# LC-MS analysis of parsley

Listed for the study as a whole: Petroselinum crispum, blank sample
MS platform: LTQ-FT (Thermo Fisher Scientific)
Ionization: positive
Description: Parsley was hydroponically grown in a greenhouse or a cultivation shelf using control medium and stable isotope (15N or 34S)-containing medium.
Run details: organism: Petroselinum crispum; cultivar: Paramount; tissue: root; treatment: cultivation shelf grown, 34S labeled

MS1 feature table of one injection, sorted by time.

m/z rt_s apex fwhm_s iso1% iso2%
502.6228 6236 4.0e4 19 - -
463.3318 6238 3.0e4 6 - -
394.9224 6238 2.8e4 46 - -
614.3216 6239 6.1e4 20 - -
463.3323 6242 4.5e4 9 43 -
789.8194 6242 3.8e4 12 - -
767.5408 6242 3.5e4 9 53 -
394.9167 6242 3.2e4 17 - -
802.5781 6243 1.3e5 11 62 16
552.8749 6243 5.1e4 17 - -
375.2625 6243 3.3e4 9 34 -
919.5868 6245 1.2e5 11 54 21
527.3137 6245 1.2e5 14 38 -
505.3317 6245 9.1e4 14 30 -
614.3359 6245 8.1e4 7 - -
543.2875 6245 5.0e4 12 33 -
536.3736 6245 4.3e4 11 45 -
789.8503 6245 4.1e4 37 - -
520.7151 6245 3.5e4 95 - -
935.5611 6245 3.1e4 8 - -
914.6322 6245 2.8e4 11 59 -
517.9662 6245 2.7e4 93 - -
552.9032 6247 6.6e4 23 - -
846.6060 6247 4.1e4 10 64 -
1382.1967 6247 3.8e4 35 - -
1105.7735 6247 3.3e4 43 - -
520.4640 6247 2.9e4 93 63 -
949.5958 6248 5.4e4 10 63 24
832.5887 6248 5.1e4 10 71 -
496.3789 6248 3.3e4 15 36 -
423.2821 6250 4.9e4 14 39 -
524.3739 6250 3.4e4 11 - -
883.5287 6252 9.9e4 10 51 17
691.1379 6252 5.5e4 18 - -
445.2635 6252 4.3e4 13 32 -
867.5163 6252 3.4e4 10 68 25
425.3249 6252 3.0e4 5 - -
480.4923 6252 2.7e4 302 - -
691.1235 6253 6.8e4 23 - -
391.2633 6253 6.4e4 14 28 -
481.3427 6253 4.2e4 15 - -
921.4849 6253 2.8e4 43 - -
614.3329 6255 7.4e4 26 - -
552.8954 6255 6.3e4 63 - -
926.5851 6255 2.8e4 20 66 -
425.3121 6255 2.7e4 46 - -
502.6389 6256 4.1e4 23 - -
256.2636 6261 2.9e4 18 - -
872.1814 6261 2.7e4 6 - -
552.9112 6263 6.1e4 18 - -
502.6462 6263 3.9e4 27 - -
394.9386 6263 3.2e4 27 - -
853.2487 6263 3.1e4 8 - -
568.5491 6265 7.8e4 20 40 -
561.3792 6265 5.7e4 13 32 -
600.4192 6265 3.7e4 17 47 -
587.4216 6269 6.9e4 45 - -
614.3190 6269 6.1e4 21 - -
871.1822 6269 5.8e4 26 61 76
691.1051 6269 5.1e4 18 - -
502.6259 6269 3.2e4 48 - -
864.2689 6273 6.9e4 24 80 -
584.4240 6275 3.6e4 15 37 -
502.6324 6279 3.1e4 39 - -
1382.1805 6279 2.9e4 23 - -
552.9136 6281 3.6e4 10 - -
704.5236 6284 1.1e5 54 43 11
409.2740 6284 4.9e4 16 - -
691.0939 6288 4.5e4 15 - -
552.8794 6288 3.9e4 12 - -
594.5648 6291 1.2e5 15 36 -
282.2792 6291 6.2e4 13 19 -
725.4528 6291 2.7e4 50 - -
614.3072 6293 4.7e4 23 - -
614.3176 6297 6.3e4 19 - -
691.1078 6297 5.1e4 30 - -
552.8856 6297 4.9e4 30 - -
1382.1578 6297 3.1e4 13 - -
457.3503 6297 2.7e4 13 - -
394.9201 6297 2.7e4 38 - -
394.9252 6299 2.7e4 38 - -
